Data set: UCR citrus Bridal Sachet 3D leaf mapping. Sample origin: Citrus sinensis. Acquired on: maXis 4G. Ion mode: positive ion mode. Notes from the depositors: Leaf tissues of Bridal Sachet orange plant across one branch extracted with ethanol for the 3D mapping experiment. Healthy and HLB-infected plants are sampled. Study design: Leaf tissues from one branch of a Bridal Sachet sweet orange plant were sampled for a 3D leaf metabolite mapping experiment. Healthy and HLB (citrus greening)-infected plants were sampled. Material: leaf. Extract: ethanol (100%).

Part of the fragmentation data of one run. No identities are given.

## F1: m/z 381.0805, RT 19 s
116.0674/7 | 123.0512/9 | 127.0357/8 | 145.0517/12 | 150.0814/10 | 151.0885/7 | 155.0260/8 | 158.9833/8 | 160.0410/9 | 168.0930/13 | 202.0696/5 | 205.0564/10 | 219.0247/8 | 220.0280/8 | 221.1298/7 | 259.0355/6 | 274.0403/7 | 275.0435/9 | 277.2510/9 | 289.1022/8 | 293.0668/8 | 308.1440/11 | 312.0662/8 | 318.8628/6 | 335.0695/11 | 340.0054/9 | 365.0234/11 | 381.0830/100

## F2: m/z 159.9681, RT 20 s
88.0764/32 | 90.9425/48 | 115.0697/29 | 116.9990/43 | 121.0205/38 | 133.9853/39 | 141.9559/33 | 159.9719/100

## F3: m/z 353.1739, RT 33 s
127.0444/20 | 130.0630/12 | 131.0664/13 | 132.0755/10 | 148.0504/11 | 148.0734/40 | 160.0760/45 | 161.0861/12 | 173.0210/11 | 189.9884/12 | 191.1239/12 | 232.9205/11 | 248.9501/11 | 300.8701/7 | 300.9778/7 | 308.9111/8 | 310.1269/10 | 312.9722/10 | 322.1342/21 | 323.0807/8 | 323.1430/7 | 333.1227/8 | 334.2034/5 | 339.3833/9 | 351.1119/10 | 353.1736/100

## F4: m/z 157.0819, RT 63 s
117.0159/8 | 124.9996/6 | 128.9471/8 | 133.9763/9 | 134.9210/7 | 138.0194/7 | 151.9817/10 | 157.0823/100

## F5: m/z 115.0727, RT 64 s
84.9541/6 | 90.9447/6 | 97.0632/63 | 100.9358/7 | 109.9531/6 | 115.0724/100

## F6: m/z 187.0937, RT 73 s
111.0761/9 | 146.9563/12 | 150.9620/12 | 163.1156/9 | 163.9403/23 | 164.0292/14 | 181.9523/6 | 187.0916/100

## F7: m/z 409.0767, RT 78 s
113.8774/5 | 132.9572/5 | 135.0937/9 | 143.0760/6 | 145.0020/6 | 145.0251/18 | 177.0509/9 | 194.9737/5 | 197.0055/9 | 199.0371/22 | 206.9841/4 | 207.0229/8 | 214.9958/5 | 217.0403/5 | 222.9562/5 | 227.1571/4 | 233.0280/28 | 245.0956/6 | 251.0000/6 | 251.0391/4 | 254.9926/4 | 371.4060/5 | 384.0730/4 | 387.8543/4 | 391.0754/5 | 398.9329/7 | 407.1514/7 | 409.0776/100

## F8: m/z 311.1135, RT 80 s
83.0442/100 | 84.0470/13 | 91.0498/49 | 101.0551/12 | 103.0338/15 | 105.0307/14 | 111.0042/18 | 115.0799/14 | 119.0466/9 | 133.0615/11 | 149.0622/7 | 161.0529/7 | 161.0707/8 | 169.0617/12 | 175.0339/6 | 175.0825/16 | 177.0479/9 | 181.0428/6 | 181.0613/6 | 183.1012/8 | 185.0509/18 | 196.0460/16 | 207.0681/8 | 210.0732/7 | 217.8312/15 | 221.0868/6 | 233.1749/12 | 265.0687/13 | 275.0778/9 | 277.1027/14 | 277.1244/9 | 294.0865/13 | 311.1126/11

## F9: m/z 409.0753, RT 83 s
85.0222/7 | 105.0334/14 | 117.0252/5 | 119.0361/8 | 129.0821/9 | 136.0610/30 | 136.9492/6 | 143.0741/7 | 147.0457/10 | 162.0520/8 | 177.0568/58 | 199.0343/18 | 208.0107/9 | 210.9818/10 | 212.9788/12 | 216.9642/7 | 225.0409/8 | 230.0553/9 | 233.0222/21 | 234.0402/6 | 235.9968/9 | 238.9863/7 | 248.9926/13 | 255.9966/7 | 278.9880/7 | 303.1254/6 | 307.0804/13 | 341.0038/9 | 353.1015/6 | 384.2365/12 | 391.0541/7 | 392.9952/5 | 407.1522/6 | 409.0777/100

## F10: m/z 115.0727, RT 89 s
90.9420/7 | 91.9374/2 | 93.0116/3 | 96.0885/4 | 97.0609/82 | 98.0641/8 | 108.9545/4 | 115.0738/100

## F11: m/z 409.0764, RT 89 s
105.0286/15 | 135.0402/9 | 145.0255/19 | 146.0279/8 | 148.0485/11 | 149.0601/8 | 160.0760/8 | 162.0546/6 | 163.0138/9 | 177.0539/82 | 178.0551/8 | 185.0180/11 | 195.0111/9 | 199.0399/54 | 200.0399/15 | 201.7989/6 | 233.0290/99 | 236.9831/8 | 251.9986/7 | 252.0753/8 | 253.0885/6 | 257.0306/8 | 258.0479/12 | 260.1156/9 | 267.0084/8 | 298.9686/7 | 318.9791/11 | 344.9522/7 | 349.0417/9 | 353.0124/8 | 364.9266/8 | 389.0395/7 | 391.0724/7 | 392.0003/6 | 407.1434/8 | 409.0781/100

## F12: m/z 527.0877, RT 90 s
99.0390/8 | 117.0259/11 | 136.0399/17 | 145.0251/33 | 147.0239/14 | 177.0554/100 | 178.0459/17 | 178.9962/9 | 197.0135/11 | 215.0270/9 | 217.1201/7 | 221.0098/6 | 230.9883/11 | 231.9906/17 | 233.0235/10 | 261.1017/10 | 267.9469/12 | 300.0454/9 | 302.9425/12 | 309.0763/10 | 311.1067/11 | 349.0098/11 | 355.9633/7 | 360.9721/6 | 365.0156/8 | 365.1719/12 | 369.0800/12 | 370.0713/13 | 371.0062/7 | 405.9828/12 | 410.0930/9 | 413.0426/12 | 423.0130/21 | 441.0245/12 | 453.0564/9 | 524.1987/6

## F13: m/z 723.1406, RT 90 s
89.0296/2 | 105.0309/3 | 135.0376/3 | 145.0276/6 | 151.1091/3 | 153.1282/3 | 169.1239/3 | 177.0548/47 | 178.0363/6 | 178.0567/16 | 199.0347/4 | 199.0597/3 | 215.1317/4 | 233.0264/23 | 234.0337/3 | 256.9853/3 | 335.1391/3 | 337.0507/13 | 337.1354/2 | 338.0629/5 | 341.0959/2 | 352.0496/3 | 355.2103/3 | 387.0009/3 | 402.2500/2 | 408.6744/3 | 409.0761/100 | 409.1371/4 | 410.0199/3 | 410.0798/17 | 410.9980/3 | 411.0454/3 | 485.0460/3 | 563.0355/3 | 564.0131/3 | 564.0812/2

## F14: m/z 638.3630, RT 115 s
89.0545/9 | 105.0163/12 | 133.0834/18 | 134.0859/20 | 171.0982/11 | 177.0535/15 | 177.1092/9 | 236.9530/7 | 241.1385/12 | 267.0880/11 | 274.9775/9 | 302.0775/9 | 353.1779/9 | 369.1192/7 | 371.2332/21 | 381.9847/9 | 409.1219/9 | 413.1327/9 | 456.1830/8 | 459.2843/99 | 460.2337/10 | 460.2838/23 | 479.1279/8 | 488.4932/8 | 490.3211/11 | 496.0287/8 | 514.5592/11 | 519.1951/14 | 555.2667/13 | 564.5721/11 | 582.9735/10 | 591.1646/8 | 591.2429/10 | 636.2961/13 | 636.3397/8 | 638.3660/100

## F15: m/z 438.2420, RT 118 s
91.0356/12 | 119.0845/19 | 127.0328/18 | 137.0585/12 | 145.0625/20 | 153.1247/45 | 155.0966/16 | 161.0914/23 | 178.0525/16 | 206.0513/8 | 236.0335/16 | 236.0880/14 | 262.1084/14 | 263.0951/12 | 264.0466/25 | 282.0149/21 | 282.9285/21 | 302.0419/20 | 306.0721/26 | 308.9444/14 | 336.8978/14 | 353.1168/16 | 365.1451/20 | 385.2672/16 | 393.1512/12 | 421.1969/13 | 428.6513/8 | 436.6881/12 | 438.2357/100

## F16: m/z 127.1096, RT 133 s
81.0671/13 | 84.9569/5 | 109.0982/100 | 110.1097/2 | 127.1110/16

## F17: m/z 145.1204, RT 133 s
109.0564/7 | 109.0983/100 | 110.0999/6 | 127.1055/54 | 145.1201/5

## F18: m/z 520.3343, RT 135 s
89.0582/8 | 90.0580/4 | 107.0823/5 | 119.0746/5 | 133.0852/37 | 147.0629/4 | 149.1301/4 | 175.0946/4 | 175.1157/4 | 177.0477/5 | 177.1083/16 | 193.1564/3 | 206.0737/3 | 209.9614/4 | 219.0231/3 | 223.1024/5 | 243.0624/3 | 279.0936/3 | 353.2235/4 | 387.0829/3 | 398.2181/4 | 409.1118/4 | 412.1178/4 | 415.0615/4 | 416.1802/4 | 459.2756/8 | 481.1150/4 | 483.2769/4 | 497.1167/4 | 503.2421/6 | 503.3120/100 | 504.2968/12 | 507.4905/5 | 517.1783/3 | 517.2339/7 | 520.3381/89

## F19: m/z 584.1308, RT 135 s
140.0686/15 | 181.0557/16 | 215.0676/15 | 228.1204/17 | 280.0515/14 | 283.0670/20 | 313.0722/63 | 335.0909/16 | 338.0725/14 | 343.0267/21 | 345.0586/18 | 355.0858/15 | 361.0671/14 | 364.0404/16 | 387.0521/15 | 388.0578/16 | 399.0452/25 | 401.0733/19 | 429.0436/15 | 433.1079/38 | 435.1313/26 | 437.0880/17 | 455.0964/100 | 458.0933/15 | 489.0457/16 | 518.1140/16 | 532.8044/28 | 537.0946/20 | 537.7104/19 | 565.1542/29 | 567.1125/15 | 569.1440/15 | 576.1570/17 | 581.3075/17 | 582.2020/19 | 584.1339/42

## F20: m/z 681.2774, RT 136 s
100.0742/12 | 145.0481/12 | 147.1101/9 | 148.0739/9 | 173.0414/11 | 174.0482/10 | 187.0898/11 | 200.0494/9 | 201.9905/10 | 204.0617/32 | 207.0053/10 | 259.1078/33 | 272.0828/15 | 295.0585/9 | 301.1211/31 | 302.1196/15 | 313.0757/15 | 319.0857/12 | 319.1292/78 | 337.1396/100 | 338.1460/22 | 345.1586/23 | 361.0913/29 | 380.1219/9 | 387.0363/10 | 403.0182/12 | 407.1667/10 | 411.0244/10 | 415.1313/9 | 423.0410/9 | 442.1571/9 | 482.0884/9 | 536.9897/11 | 548.0928/13 | 663.2852/10 | 664.2726/9

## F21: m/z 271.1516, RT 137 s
133.0606/3 | 151.0368/5 | 183.0798/10 | 195.0276/9 | 203.0036/7 | 217.0054/3 | 220.9547/4 | 234.9711/6 | 247.0888/5 | 271.1536/100

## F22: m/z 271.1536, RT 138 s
97.0322/4 | 149.0094/6 | 175.0857/4 | 181.0486/3 | 189.0920/5 | 193.0225/6 | 201.9932/5 | 218.0499/6 | 241.1404/2 | 247.0804/6 | 255.1526/5 | 271.1530/100

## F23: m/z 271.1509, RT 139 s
127.1105/4 | 175.0416/5 | 177.0075/4 | 181.0402/3 | 227.1268/5 | 231.9271/8 | 257.1533/3 | 260.0905/3 | 271.1510/100

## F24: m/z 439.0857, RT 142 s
93.0629/7 | 99.0204/13 | 150.0898/13 | 158.9642/13 | 171.0177/15 | 185.0407/15 | 224.9853/5 | 227.1128/13 | 238.1781/16 | 240.1329/14 | 247.0057/15 | 261.0218/12 | 297.0883/11 | 322.9574/8 | 324.9766/8 | 342.0522/9 | 347.0243/10 | 353.0782/10 | 354.0961/8 | 356.9596/12 | 359.1091/9 | 395.0973/13 | 395.3028/7 | 396.0905/17 | 423.1094/11 | 425.0262/8 | 437.2320/20 | 439.0921/100

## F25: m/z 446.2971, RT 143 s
85.0259/9 | 89.0540/19 | 103.0692/9 | 147.1007/21 | 148.1005/11 | 157.0756/7 | 175.0953/11 | 178.1108/18 | 197.1197/14 | 231.0518/6 | 240.0629/10 | 242.0911/10 | 279.1868/7 | 281.9039/7 | 287.1018/8 | 288.1251/13 | 294.9366/6 | 321.1635/9 | 323.1193/11 | 344.0403/9 | 361.1167/15 | 366.1771/11 | 370.9092/13 | 373.1193/7 | 392.9544/7 | 400.0878/7 | 402.1310/14 | 429.2697/40 | 430.2709/15 | 430.3007/8 | 443.1785/11 | 446.2996/100

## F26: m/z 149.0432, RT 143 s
87.0409/25 | 132.9892/24 | 149.0414/100

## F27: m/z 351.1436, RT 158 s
119.0216/4 | 125.0547/3 | 126.9976/13 | 213.0992/4 | 223.0677/5 | 247.1311/78 | 248.1298/13 | 261.0654/11 | 265.1415/29 | 287.0460/3 | 302.0932/3 | 311.9131/3 | 313.1332/4 | 336.2245/4 | 351.1406/100

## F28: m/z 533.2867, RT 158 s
86.0629/5 | 121.1004/4 | 122.1009/11 | 124.0757/5 | 128.0690/6 | 132.9673/5 | 137.1311/4 | 148.0479/5 | 149.0970/6 | 177.0090/6 | 188.9973/7 | 206.0390/5 | 209.0817/4 | 240.9530/7 | 243.0271/5 | 244.9791/5 | 253.1542/5 | 259.0854/4 | 262.0790/5 | 287.0069/4 | 293.1316/4 | 298.1704/4 | 299.1149/4 | 326.1382/4 | 359.1049/4 | 366.1260/4 | 368.0736/4 | 368.0886/4 | 368.1620/4 | 372.9182/4 | 471.2192/4 | 481.1996/4 | 482.1283/10 | 489.3311/4 | 522.9750/7 | 533.2842/100

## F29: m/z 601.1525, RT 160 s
135.1172/52 | 137.0613/56 | 201.0016/46 | 203.0266/41 | 207.0552/96 | 220.1039/41 | 220.9160/37 | 231.1007/63 | 234.9787/35 | 238.1220/43 | 267.1037/41 | 271.0591/59 | 275.0699/35 | 293.0399/41 | 305.2305/41 | 311.2011/37 | 331.1045/74 | 344.1926/56 | 346.0333/54 | 363.0291/72 | 384.0841/50 | 399.1144/61 | 413.2649/43 | 415.7484/67 | 433.1099/100 | 447.0390/48 | 455.0980/63 | 492.1016/46 | 520.5918/46 | 530.1454/43 | 537.2816/35 | 555.2378/37 | 579.1960/41 | 599.1854/35 | 599.2642/48 | 599.3187/48

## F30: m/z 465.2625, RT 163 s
145.0479/10 | 147.0418/10 | 160.0777/22 | 184.1358/10 | 199.0908/12 | 209.9622/8 | 215.1272/9 | 228.1275/11 | 237.1146/9 | 246.9723/8 | 267.9657/10 | 279.0388/6 | 286.1748/11 | 301.0660/8 | 303.0819/5 | 311.1526/11 | 315.9807/11 | 326.9670/6 | 328.9331/12 | 338.9958/7 | 366.1233/9 | 373.1088/11 | 377.1511/8 | 398.0532/7 | 401.0429/7 | 404.1193/13 | 420.1924/5 | 421.1799/13 | 443.5072/5 | 445.0143/7 | 446.4848/7 | 465.2678/100

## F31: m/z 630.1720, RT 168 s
129.0520/10 | 147.0447/4 | 147.0627/6 | 149.0592/4 | 153.0189/17 | 171.0287/6 | 185.0103/5 | 195.0228/5 | 195.0636/4 | 236.0185/5 | 238.9980/4 | 251.0276/4 | 260.0491/4 | 263.0307/4 | 299.0778/5 | 301.0705/25 | 302.0801/8 | 303.0904/100 | 304.0911/32 | 305.0950/6 | 327.1699/4 | 337.0552/4 | 375.0422/6 | 395.1144/5 | 419.0727/8 | 431.1297/8 | 432.1307/7 | 440.1543/4 | 449.1469/20 | 463.1328/10 | 465.1367/22 | 466.1442/9 | 475.1064/5 | 476.1094/15 | 544.1246/4 | 630.1714/18

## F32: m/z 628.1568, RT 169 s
137.0573/12 | 137.0708/12 | 177.0570/14 | 178.0626/17 | 188.0707/15 | 195.0314/17 | 215.1837/14 | 245.1917/12 | 286.0456/30 | 287.0549/16 | 287.2486/13 | 301.0730/100 | 302.0692/27 | 303.0899/93 | 306.0925/12 | 317.0775/12 | 321.0864/16 | 325.1099/12 | 331.0867/12 | 345.1676/15 | 350.0435/14 | 393.0496/36 | 449.0452/12 | 463.1183/39 | 464.1592/14 | 465.1448/17 | 474.0962/16 | 482.1463/15 | 505.0907/13 | 521.1028/13 | 543.0112/14 | 568.1213/12 | 608.3955/14 | 609.1198/13 | 610.1791/12 | 628.1624/17

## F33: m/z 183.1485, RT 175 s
90.9160/6 | 90.9424/4 | 102.9437/5 | 106.9383/5 | 114.9616/5 | 124.0329/7 | 131.9721/5 | 132.9851/4 | 134.9293/7 | 140.9419/4 | 141.9577/5 | 148.9637/3 | 150.9661/5 | 156.1010/5 | 156.1383/100 | 157.1401/14 | 159.9684/9 | 165.1268/6 | 176.9771/4 | 177.9539/6 | 177.9807/18 | 183.1463/54

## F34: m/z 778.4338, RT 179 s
115.0869/6 | 119.0836/7 | 197.1045/6 | 223.0738/9 | 237.0876/7 | 239.1180/6 | 244.1050/7 | 260.0726/6 | 351.2109/10 | 363.0768/8 | 372.1053/7 | 402.1462/8 | 439.0319/9 | 445.2391/9 | 481.2330/6 | 483.0426/6 | 492.2799/6 | 501.5529/8 | 517.1357/8 | 525.4824/6 | 533.0652/6 | 551.2680/8 | 561.0172/8 | 577.3068/6 | 582.5730/6 | 592.3630/6 | 651.0560/6 | 666.0926/6 | 688.3313/8 | 688.9247/8 | 694.0093/6 | 733.4258/11 | 734.4304/8 | 750.4453/8 | 761.4105/10 | 778.4368/100

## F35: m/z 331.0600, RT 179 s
83.0479/64 | 109.0976/51 | 147.1121/62 | 149.0555/100 | 149.0922/46 | 150.0527/59 | 150.9851/46 | 182.0899/46 | 207.0686/54 | 216.1160/67 | 236.0223/41 | 262.1299/72 | 272.1663/62 | 278.0475/64 | 285.1278/67 | 289.0585/38 | 294.1032/95 | 295.1908/59 | 295.7059/56 | 296.9229/36 | 297.7713/31 | 301.1336/64 | 317.0701/56 | 322.9041/62 | 329.1972/67

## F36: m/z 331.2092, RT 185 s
81.0642/8 | 123.1124/4 | 134.0860/4 | 144.0483/5 | 149.0514/5 | 155.0168/4 | 182.9219/8 | 227.0352/4 | 236.0993/5 | 265.7802/3 | 266.9340/5 | 268.0023/6 | 295.1570/4 | 321.9072/4 | 326.9089/5 | 329.1965/23 | 331.2123/100

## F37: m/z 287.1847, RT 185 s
84.9537/5 | 90.9729/13 | 115.0398/8 | 159.9771/10 | 160.0317/10 | 176.9971/5 | 178.9959/8 | 179.0716/12 | 195.0948/8 | 197.0105/13 | 211.0564/10 | 238.0881/9 | 244.9526/7 | 283.0544/10 | 287.1840/100

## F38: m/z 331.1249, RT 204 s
130.9965/6 | 131.0114/5 | 149.0178/8 | 149.0586/21 | 149.0918/6 | 158.9946/5 | 170.1228/3 | 171.0614/6 | 187.0702/3 | 195.0202/5 | 216.9759/6 | 217.0380/5 | 219.0267/3 | 225.0176/2 | 237.1072/5 | 244.2212/7 | 250.1013/24 | 251.0901/6 | 253.0084/3 | 255.0205/5 | 258.8935/4 | 262.8255/7 | 264.9141/3 | 284.8854/4 | 293.0632/4 | 299.1013/4 | 315.0815/5 | 329.0207/6 | 329.1620/4 | 329.2035/3 | 331.1247/100

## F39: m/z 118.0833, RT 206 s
89.0059/11 | 106.9366/5 | 118.0834/100

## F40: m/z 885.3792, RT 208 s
120.0813/10 | 129.0508/12 | 157.0966/17 | 162.0572/8 | 186.0938/8 | 206.0883/8 | 284.1476/9 | 286.1086/9 | 289.0447/11 | 307.1170/16 | 312.1346/16 | 330.1401/14 | 332.0554/9 | 347.0984/12 | 404.8873/10 | 457.0253/11 | 460.1396/8 | 462.1378/8 | 463.2803/9 | 479.7172/10 | 550.2060/11 | 556.0049/9 | 577.2108/10 | 587.2888/12 | 619.2808/9 | 707.2589/9 | 738.6354/9 | 751.2885/13 | 762.0258/8 | 772.3149/12 | 793.1002/13 | 806.1872/12 | 858.6485/10 | 865.3108/18 | 883.3762/10 | 885.3854/100
